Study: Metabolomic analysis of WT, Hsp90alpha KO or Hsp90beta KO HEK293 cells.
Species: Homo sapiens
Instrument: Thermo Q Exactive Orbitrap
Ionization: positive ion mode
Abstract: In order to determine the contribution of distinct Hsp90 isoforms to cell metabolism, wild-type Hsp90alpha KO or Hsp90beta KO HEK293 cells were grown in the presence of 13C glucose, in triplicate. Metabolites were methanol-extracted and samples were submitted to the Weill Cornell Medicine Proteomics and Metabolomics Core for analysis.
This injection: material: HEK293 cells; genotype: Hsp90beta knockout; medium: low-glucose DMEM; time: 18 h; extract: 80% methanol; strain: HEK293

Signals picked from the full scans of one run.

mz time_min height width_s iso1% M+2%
106.050 10.74 3.7e7 8 0 2
109.060 10.74 3.0e6 10 - -
107.053 10.74 2.4e6 11 8 -
130.159 10.74 2.1e6 12 - -
133.061 10.74 1.3e6 6 - -
88.039 10.74 1.0e6 12 7 -
231.064 10.74 4.7e5 13 - -
320.091 10.74 3.9e5 10 10 -
176.103 10.78 1.1e7 10 7 -
159.076 10.78 3.1e6 10 7 -
309.129 10.78 2.7e6 12 11 2
289.048 10.78 7.9e5 16 14 -
150.014 10.78 3.7e5 11 - -
83.060 10.80 2.3e6 33 - -
331.111 10.80 1.1e6 8 14 -
399.144 10.80 9.0e5 13 17 4
198.085 10.80 7.3e5 7 - -
258.128 10.80 4.6e5 11 - -
278.100 10.80 3.8e5 18 - -
186.077 10.82 2.1e6 5 - -
206.055 10.84 4.0e6 20 5 -
262.050 10.84 2.5e6 10 4 4
847.181 10.84 4.5e5 8 39 -
353.123 10.86 1.2e6 9 9 -
297.588 10.86 6.0e5 5 - -
389.121 10.88 2.1e6 7 14 -
386.112 10.88 4.0e5 5 - -
427.106 10.90 9.0e5 8 14 -
536.152 10.90 7.6e5 13 24 -
395.160 10.90 6.2e5 12 - -
572.187 10.90 4.7e5 6 - -
531.136 10.91 2.8e6 13 17 11
83.060 10.91 2.8e6 19 - -
130.159 10.91 2.2e6 24 - -
652.728 10.91 3.9e5 6 - -
184.060 10.93 9.3e5 20 - -
353.086 10.93 7.4e5 18 - -
110.285 10.93 3.9e5 9 - -
367.139 10.95 2.2e8 16 11 2
348.070 10.95 2.8e6 18 14 10
733.271 10.95 1.1e6 8 25 -
641.738 10.95 7.5e5 8 - -
74.096 10.95 6.5e5 97 - -
550.205 10.97 1.0e7 9 18 3
184.082 10.97 5.1e6 21 - -
184.066 10.97 3.7e6 16 - -
185.070 10.99 2.6e6 22 - -
184.047 10.99 7.3e5 9 - -
91.783 10.99 4.6e5 15 - -
98.984 11.01 7.0e5 16 - -
370.146 11.01 4.8e5 14 - -
184.073 11.03 7.4e8 22 6 1
125.000 11.03 1.8e6 19 - -
367.158 11.05 1.1e6 15 - -
166.026 11.05 5.6e5 32 - -
857.287 11.05 4.3e5 6 48 -
184.062 11.07 1.7e6 18 - -
184.087 11.07 1.1e6 15 - -
339.107 11.09 4.4e6 14 11 -
428.179 11.09 1.1e6 11 16 -
132.102 11.09 8.9e5 71 - -
674.222 11.09 5.4e5 9 - -
156.042 11.11 3.3e6 15 3 -
492.160 11.11 1.5e6 19 - -
184.089 11.11 6.3e5 24 - -
245.113 11.15 6.5e5 14 - -
122.096 11.15 3.8e5 239 - -
308.090 11.17 9.5e7 19 12 5
114.091 11.17 1.0e6 185 - -
179.048 11.17 7.5e5 20 - -
84.044 11.17 6.4e5 7 - -
491.156 11.19 8.4e6 18 - -
83.060 11.19 2.6e6 14 - -
798.239 11.19 6.6e5 13 39 22
132.056 11.19 5.3e5 5 - -
615.174 11.21 2.8e6 14 24 -
125.000 11.21 9.5e5 11 - -
102.128 11.23 4.3e6 7 - -
102.055 11.23 1.6e6 5 - -
131.053 11.23 1.4e6 5 - -
130.159 11.29 2.4e6 13 - -
637.156 11.29 4.3e5 21 29 -
102.128 11.31 4.5e6 12 - -
513.139 11.31 1.4e6 24 - -
125.071 11.31 6.9e5 428 - -
148.060 11.33 3.0e8 14 9 10
130.050 11.33 5.0e7 15 0 7
102.055 11.33 4.1e6 12 8 7
84.044 11.33 3.8e6 6 7 7
171.076 11.33 3.8e6 15 11 10
131.053 11.33 3.5e6 13 8 12
149.057 11.33 1.2e6 14 - -
152.074 11.33 1.1e6 12 - -
131.034 11.33 5.8e5 8 - -
262.050 11.34 1.6e6 21 - -
148.065 11.36 2.0e6 14 - -
81.045 11.36 1.1e6 22 - -
231.097 11.36 7.1e5 17 - -
295.113 11.36 4.6e5 17 14 24
84.044 11.38 3.3e6 7 - -
148.054 11.38 1.7e6 13 - -
294.094 11.38 1.7e6 14 - -
477.160 11.38 4.9e5 11 - -
601.178 11.38 4.0e5 14 - -
130.054 11.38 3.7e5 14 17 -
288.074 11.40 7.2e5 13 - -
441.147 11.40 6.6e5 13 16 -
102.128 11.44 4.4e6 27 - -
162.076 11.46 2.5e6 18 7 -
80.049 11.46 5.7e5 102 - -
102.055 11.48 2.1e6 20 - -
331.076 11.48 3.7e5 33 - -
130.159 11.50 2.3e6 14 - -
151.070 11.52 1.3e6 13 - -
768.121 11.54 4.8e5 15 30 -
285.119 11.56 9.0e5 14 12 6
330.072 11.58 3.3e6 33 - -
184.066 11.58 5.9e5 11 - -
134.045 11.60 1.3e7 13 8 6
88.039 11.60 5.8e5 12 - -
156.077 11.62 2.7e6 44 6 -
130.159 11.62 2.4e6 6 - -
147.076 11.66 2.2e6 48 8 -
219.097 11.66 6.0e5 12 - -
255.058 11.68 8.5e5 11 10 -
249.108 11.68 7.3e5 10 10 -
233.077 11.68 6.3e5 12 - -
74.096 11.70 5.4e5 6 - -
120.065 11.72 7.8e5 37 - -
190.071 11.72 5.3e5 12 8 8
263.087 11.72 5.1e5 12 14 -
212.053 11.74 2.7e6 11 8 6
476.163 11.74 1.4e6 12 12 5
271.103 11.74 9.4e5 13 13 -
204.086 11.74 7.4e5 12 10 -
285.069 11.74 6.5e5 11 12 14
104.070 11.74 5.5e5 44 - -
470.143 11.76 6.8e5 12 22 -
164.055 11.76 3.8e5 12 - -
298.122 11.78 3.6e5 14 11 -
316.133 11.80 2.2e6 16 9 10
310.113 11.80 9.5e5 13 15 10
81.045 11.80 8.0e5 13 - -
290.145 11.80 4.1e5 12 11 -
304.161 11.82 5.0e5 11 14 -
239.069 11.84 1.7e6 13 8 4
209.059 11.84 5.9e5 13 9 5
245.056 11.86 3.7e6 10 8 5
276.119 11.88 7.9e5 12 15 7
445.141 11.88 7.3e5 8 17 -
223.074 11.90 4.6e7 11 8 5
134.027 11.90 1.4e6 12 4 5
226.084 11.90 8.8e5 10 6 -
519.126 11.92 4.1e5 17 16 -
434.110 11.94 3.5e6 10 12 3
445.060 11.94 4.5e5 16 9 -
645.145 11.96 7.9e5 8 26 6
104.070 11.96 5.7e5 17 - -
81.045 12.00 7.5e5 14 - -
132.102 12.00 7.4e5 17 9 -
264.039 12.02 1.5e6 23 7 -
395.109 12.02 7.4e5 16 12 -
212.051 12.02 7.0e5 12 - -
234.025 12.02 6.5e5 24 - -
634.114 12.04 4.2e6 11 14 4
845.149 12.04 1.4e6 11 25 6
343.112 12.04 5.1e5 9 12 -
212.043 12.06 1.4e8 13 4 1
423.078 12.06 1.5e7 13 9 2
132.077 12.06 6.6e6 13 4 -
213.040 12.06 1.5e6 13 3 -
130.050 12.06 1.3e6 14 - -
195.016 12.06 6.4e5 13 - -
108.081 12.06 5.6e5 5 - -
194.032 12.06 4.0e5 14 - -
90.055 12.08 4.2e5 149 - -
325.043 12.08 4.1e5 13 15 -
212.094 12.10 1.4e6 22 - -
205.082 12.10 6.4e5 23 12 8
850.107 12.10 4.3e5 12 28 20
639.072 12.12 1.1e6 13 - -
114.066 12.12 7.9e5 20 5 -
263.123 12.12 3.9e5 11 11 -
330.059 12.12 3.9e5 12 12 -
431.046 12.14 6.2e5 17 - -
262.103 12.14 4.1e5 18 - -
433.053 12.16 1.9e6 17 17 5
428.036 12.18 7.8e6 16 12 10
819.123 12.18 5.8e5 11 25 15
293.097 12.18 4.3e5 12 11 -
625.115 12.20 1.0e6 13 22 14
614.108 12.20 6.5e5 14 26 28
242.642 12.22 8.3e5 12 24 -
176.055 12.22 7.6e5 21 7 -
249.054 12.22 5.8e5 10 8 -
608.088 12.24 3.4e6 14 21 12
613.105 12.24 8.5e5 16 - -
132.102 12.24 6.3e5 5 - -
204.087 12.26 1.7e7 13 9 1
144.065 12.26 9.1e5 12 9 -
192.096 12.26 8.8e5 13 - -
168.065 12.26 7.2e5 13 9 -
706.065 12.26 6.2e5 10 22 14
143.072 12.26 4.3e5 11 - -
422.035 12.26 3.6e5 16 - -
186.076 12.28 4.8e6 13 9 1
102.128 12.28 4.5e6 28 - -
210.107 12.28 3.5e6 13 3 8
138.055 12.28 2.6e6 13 8 2
126.055 12.28 5.4e5 19 - -
207.097 12.28 4.4e5 12 24 -
102.128 12.34 4.7e6 20 - -
191.066 12.34 1.4e6 15 7 2
248.087 12.34 4.5e5 16 10 -
132.102 12.36 6.9e5 313 - -
196.961 12.38 5.7e5 22 - -
140.011 12.40 4.1e5 23 - -
192.032 12.44 3.0e6 17 7 4
195.042 12.44 1.4e6 17 3 4
416.860 12.44 9.7e5 31 6 -
433.886 12.44 4.8e5 32 - -
146.027 12.44 3.9e5 17 8 -
324.059 12.46 9.8e5 15 11 12
291.129 12.60 6.0e5 14 16 9
438.842 12.62 5.0e5 39 5 -
130.050 12.67 7.3e5 56 - -
410.122 12.67 6.3e5 14 16 4
243.074 12.73 9.5e5 26 8 -
120.065 12.73 6.6e5 61 - -
102.128 12.94 4.2e6 6 - -
186.016 12.98 2.4e6 13 6 2
207.998 12.98 5.7e5 13 7 -
189.026 12.98 5.2e5 13 - -
529.986 13.11 4.6e5 10 13 11
513.019 13.25 4.2e6 18 17 6
525.029 13.25 1.1e6 18 13 11
508.003 13.27 1.6e7 18 13 11
181.028 13.27 1.8e6 21 7 -
83.060 13.27 1.7e6 5 - -
570.998 13.27 1.6e6 17 28 16
511.013 13.27 1.3e6 18 51 -
222.055 13.27 1.1e6 20 9 -
529.970 13.27 7.0e5 15 28 16
590.108 13.27 6.5e5 16 21 -
595.125 13.27 5.0e5 16 13 -
165.051 13.27 4.9e5 26 12 17
576.015 13.27 4.2e5 16 33 16
136.062 13.29 2.0e6 21 9 1
410.026 13.46 7.9e5 21 10 6
422.035 13.48 1.9e6 16 13 28
427.052 13.48 1.7e6 17 9 5
405.009 13.48 9.4e5 22 13 -
425.045 13.48 5.0e5 16 - -
277.103 13.48 4.0e5 17 14 -
340.080 13.56 8.9e5 20 12 4
102.128 13.62 4.4e6 40 - -
404.025 13.73 2.1e6 16 11 14
409.042 13.75 6.9e5 16 8 5
613.158 13.77 8.2e6 16 26 10
248.076 13.77 1.2e6 23 13 -
635.141 13.83 6.1e5 23 27 10
305.098 14.06 5.4e6 14 13 3
327.079 14.06 2.1e6 15 13 3
148.060 14.06 1.1e6 17 7 -
277.103 14.06 6.9e5 14 14 9
631.170 14.06 6.6e5 11 27 9
133.097 14.15 1.4e6 19 6 -
116.071 14.15 5.0e5 41 6 -
102.128 14.21 5.0e6 38 - -
263.087 14.21 2.4e6 14 11 4
285.069 14.21 5.7e5 12 10 4
245.077 14.21 5.5e5 14 11 -
249.071 14.34 1.6e6 13 10 2
444.031 14.41 8.2e5 18 15 20
449.048 14.41 5.3e5 19 21 -
505.012 14.49 7.1e5 18 47 -
502.002 14.51 2.7e6 18 14 -
507.019 14.51 2.4e6 18 10 6
484.975 14.51 1.2e6 18 14 -
489.992 14.51 1.1e6 18 10 6
504.008 14.51 8.5e5 19 - -
486.982 14.51 4.0e5 18 - -
483.991 14.72 1.8e6 20 12 14
489.008 14.72 6.1e5 19 9 6
102.128 14.98 5.0e6 8 - -
102.128 15.20 5.2e6 19 0 -
169.095 15.22 8.4e5 22 6 -
147.113 15.24 2.3e7 17 7 1
130.086 15.24 8.1e6 17 6 -
129.102 15.24 5.8e5 19 - -
84.081 15.24 3.7e5 20 5 -
424.101 15.30 8.7e5 13 18 8
102.128 15.43 5.3e6 10 - -
523.997 15.51 1.4e6 19 15 22
529.014 15.51 9.5e5 18 21 7
102.128 15.56 5.5e6 6 - -
175.119 15.64 2.6e7 22 7 -
176.116 15.64 3.9e5 22 5 -
197.101 15.70 6.9e5 22 7 -
74.096 15.73 6.9e5 233 - -
163.133 15.79 2.1e6 425 - -
102.128 15.94 5.8e6 26 - -
250.038 16.03 4.2e5 17 11 9
80.049 16.11 7.1e5 274 - -
102.128 16.60 5.6e6 7 - -
142.948 16.75 7.6e5 66 - -
102.128 16.78 5.9e6 20 - -
83.060 17.10 8.0e5 55 - -
366.040 17.10 4.4e5 19 13 6
322.076 17.12 5.2e6 15 13 5
344.058 17.12 2.7e6 15 12 5
74.096 17.21 7.0e5 62 - -
102.128 17.36 6.3e6 7 - -
130.159 17.36 3.0e6 350 - -
88.112 17.38 5.2e5 347 6 -
114.091 17.43 8.4e5 338 - -
108.081 17.43 7.9e5 325 - -
103.131 17.45 4.3e5 357 - -
164.930 17.45 4.2e5 18 - -
102.128 17.47 6.3e6 9 0 -
80.049 17.47 7.7e5 72 6 -
124.087 18.25 1.5e6 8 8 -
98.071 18.25 4.5e5 4 6 -
98.071 18.78 5.0e5 51 - -
180.159 19.51 4.4e5 48 9 -
85.076 19.55 5.1e6 5 - -
123.079 19.57 6.9e6 8 7 12
371.315 19.57 2.1e6 24 24 4
82.052 19.57 1.2e6 8 - -
135.079 19.57 4.6e5 10 - -
124.087 19.59 7.1e7 11 8 -
99.079 19.59 1.7e6 14 5 -
100.063 19.59 1.6e6 10 5 -
137.082 19.59 1.4e6 12 7 -
163.098 19.59 1.3e6 11 8 -
179.093 19.59 1.3e6 12 10 -
178.109 19.59 9.8e5 13 7 -
85.040 19.59 9.1e5 12 - -
161.082 19.59 7.8e5 12 - -
167.129 19.59 7.5e5 11 12 -
165.051 19.59 7.0e5 15 - -
140.002 19.59 6.2e5 13 - -
181.028 19.59 4.2e5 16 - -
192.124 19.59 4.2e5 12 - -
155.974 19.59 4.0e5 12 - -
202.108 19.59 3.8e5 11 12 -
98.071 19.61 8.0e6 12 4 3
81.045 19.61 1.6e6 11 5 -
111.092 19.61 1.3e6 12 8 12
149.082 19.61 1.0e6 12 8 8
126.066 19.61 7.4e5 13 - -
142.097 19.61 6.9e5 12 8 -
114.102 19.61 5.0e5 11 - -
145.097 19.61 4.5e5 12 - -
194.140 19.61 4.1e5 11 - -
99.092 19.61 3.7e5 11 - -
85.076 19.63 8.2e6 11 4 -
126.102 19.63 4.8e6 11 7 2
87.092 19.63 3.3e6 11 5 -
112.087 19.63 2.7e6 13 6 -
153.113 19.63 2.6e6 11 7 -
130.097 19.63 2.3e6 12 5 17
103.086 19.63 1.3e6 12 6 -
128.082 19.63 1.0e6 12 4 -
138.102 19.63 8.6e5 13 8 5
89.071 19.63 8.2e5 12 - -
155.129 19.63 7.0e5 11 7 -
155.093 19.63 6.2e5 12 - -
124.090 19.63 6.1e5 10 14 27
167.093 19.63 5.4e5 12 - -
84.044 19.63 5.4e5 15 - -
140.118 19.63 4.7e5 11 - -
124.093 19.63 4.1e5 7 - -
169.108 19.63 4.0e5 11 - -
115.086 19.63 3.8e5 13 - -
152.118 19.63 3.7e5 11 - -
144.113 19.63 3.6e5 10 - -
113.107 19.63 3.6e5 11 - -
128.118 19.65 5.3e6 11 6 1
97.076 19.65 1.0e6 13 - -
102.055 19.65 9.9e5 13 7 -
114.091 19.65 8.8e5 26 8 -
84.056 19.65 7.8e5 12 - -
139.098 19.65 6.0e5 11 - -
100.039 19.65 5.6e5 13 - -
114.066 19.65 5.2e5 13 - -
169.145 19.65 5.1e5 11 - -
197.001 19.65 5.1e5 13 - -
129.066 19.65 4.9e5 13 - -
153.077 19.65 3.9e5 12 - -
125.082 19.65 3.7e5 11 - -
75.055 19.65 3.6e5 13 - -
74.060 19.67 3.9e6 12 3 -
99.055 19.67 2.5e6 12 5 3
83.060 19.67 2.4e6 12 - -
113.071 19.67 2.2e6 12 6 4
140.082 19.67 2.0e6 12 7 7
151.098 19.67 1.8e6 12 - -
101.071 19.67 1.6e6 12 5 -
110.071 19.67 9.4e5 12 7 10
